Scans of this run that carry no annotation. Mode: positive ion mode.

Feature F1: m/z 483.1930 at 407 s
190.0474 5
337.1035 5
380.1541 6
381.1588 8
405.1662 13
423.1756 57
424.1796 21
427.2041 11
446.4655 8
483.1983 100

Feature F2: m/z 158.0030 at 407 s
102.0342 88
106.9929 100
110.0198 38
111.0208 66
111.0407 14
112.0194 34
120.0242 16
125.0027 15
125.9868 11
158.0025 15

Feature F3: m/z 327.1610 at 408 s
107.0482 50
119.0848 23
121.0636 54
129.0690 23
147.0797 39
157.0669 20
175.0750 37
177.0542 100
211.0744 21
239.0707 34

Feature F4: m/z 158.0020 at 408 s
102.0338 100
105.0714 8
106.9928 10
110.0207 39
111.0203 45
111.0380 10
112.0182 17
118.0666 8
125.9851 10
158.0009 9

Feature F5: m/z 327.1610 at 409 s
105.0703 20
107.0480 57
119.0847 22
121.0624 31
147.0784 36
160.0514 18
175.0728 27
177.0541 100
183.0797 19
239.0656 42

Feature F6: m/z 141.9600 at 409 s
100.9560 9
102.0126 60
102.9549 4
103.0536 6
117.0690 4
118.9664 9
120.0232 100
122.0169 6

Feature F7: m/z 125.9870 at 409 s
102.0115 7
102.0180 5
102.0297 8
102.0372 6
103.0520 7
113.9660 10
120.0235 100
121.0194 6
121.9068 9
121.9658 5

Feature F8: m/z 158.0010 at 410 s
102.0353 100
110.0217 53
111.0214 72
111.0395 10
112.0198 28
125.9876 11

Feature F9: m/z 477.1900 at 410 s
207.1028 30
231.1005 26
239.0716 23
261.2222 35
269.0818 89
279.2317 100
280.2346 39
325.1464 28
326.1512 27
344.1623 27

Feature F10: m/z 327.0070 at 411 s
102.0342 100
110.0199 72
111.0198 97
111.0413 24
112.0180 65
119.0840 16
125.9882 23
131.0856 15
175.0722 13
251.1793 16

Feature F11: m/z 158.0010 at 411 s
105.0711 16
106.9928 100
116.9787 8
117.9370 6
123.9176 5
125.0036 19
130.0083 17
131.0880 5
143.0821 5
158.0021 15

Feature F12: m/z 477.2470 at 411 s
106.9943 41
177.0565 51
195.1392 28
207.0998 22
209.1565 25
269.0834 39
271.1028 25
279.2350 100
326.1534 24
344.1655 58

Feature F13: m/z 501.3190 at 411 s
107.0496 12
109.1012 14
119.0499 10
121.0649 15
151.1155 8
175.1537 12
311.2070 26
312.2117 8
329.2168 100
330.2208 19

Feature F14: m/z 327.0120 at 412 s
121.0667 14
174.9940 100
175.0776 29
176.9906 26
177.0579 15
207.1048 28
239.0747 24
295.1386 14
311.1323 6
311.2058 13

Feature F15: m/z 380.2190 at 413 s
102.0347 5
110.0212 2
111.0226 2
112.0195 2
216.0618 12
297.1340 2
298.1415 37
299.1448 8
300.1438 2
380.2204 100

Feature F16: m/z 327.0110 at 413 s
107.0478 33
121.0644 57
129.0700 31
147.0802 65
160.0548 20
175.0748 100
176.0785 21
177.0543 50
211.0744 33
239.0694 52

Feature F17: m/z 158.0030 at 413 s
106.9918 100
115.9647 3
117.9372 3
120.0242 4
125.0018 24
130.0053 3
133.0597 3
133.0650 3
158.0007 17

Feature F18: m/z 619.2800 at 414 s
209.1134 6
245.1175 6
359.0743 6
369.1326 7
387.1440 5
397.1268 35
398.1293 16
415.1380 100
416.1423 17
417.1499 6

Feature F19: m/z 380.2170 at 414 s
102.0353 20
110.0210 7
111.0209 14
112.0179 6
174.0380 7
199.0331 7
216.0604 100
217.0643 13
298.1391 48
299.1416 12

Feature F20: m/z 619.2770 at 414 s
105.0702 5
209.0458 5
353.2302 5
387.1447 7
397.1295 43
398.1388 9
415.1394 100
416.1446 23
433.1581 6
619.2762 18

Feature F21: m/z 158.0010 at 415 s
102.0145 12
102.0371 68
110.0229 47
111.0230 100
111.0436 12
112.0216 23
125.9889 15

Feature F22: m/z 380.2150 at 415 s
121.0681 47
121.8864 49
135.9409 58
145.8385 43
196.0695 53
201.0584 50
242.2681 48
323.1411 100
339.1263 80
362.1080 49

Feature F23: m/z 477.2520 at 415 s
109.1005 12
137.1355 24
163.1530 10
191.1460 11
223.1734 16
243.2148 27
261.2295 19
262.2310 11
279.2361 100
280.2400 17

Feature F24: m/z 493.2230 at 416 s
107.0516 16
121.0680 16
121.1048 17
123.1209 17
137.0637 100
138.0655 17
153.0552 21
175.0771 26
189.0914 15
275.0888 54

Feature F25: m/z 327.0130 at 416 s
102.0358 24
110.0219 12
111.0212 14
174.9957 100
176.9931 31
207.1061 9
251.0051 96
253.0028 66
295.1388 13
327.0145 25

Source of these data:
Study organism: Fungus from Brazilian amazon
Acquired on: Xevo G2-S QTof
Run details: setting: Brazilian Amazon; method: Xevo G2-S QTof
Data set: Metabolomic of Fungus from Brazilian amazon
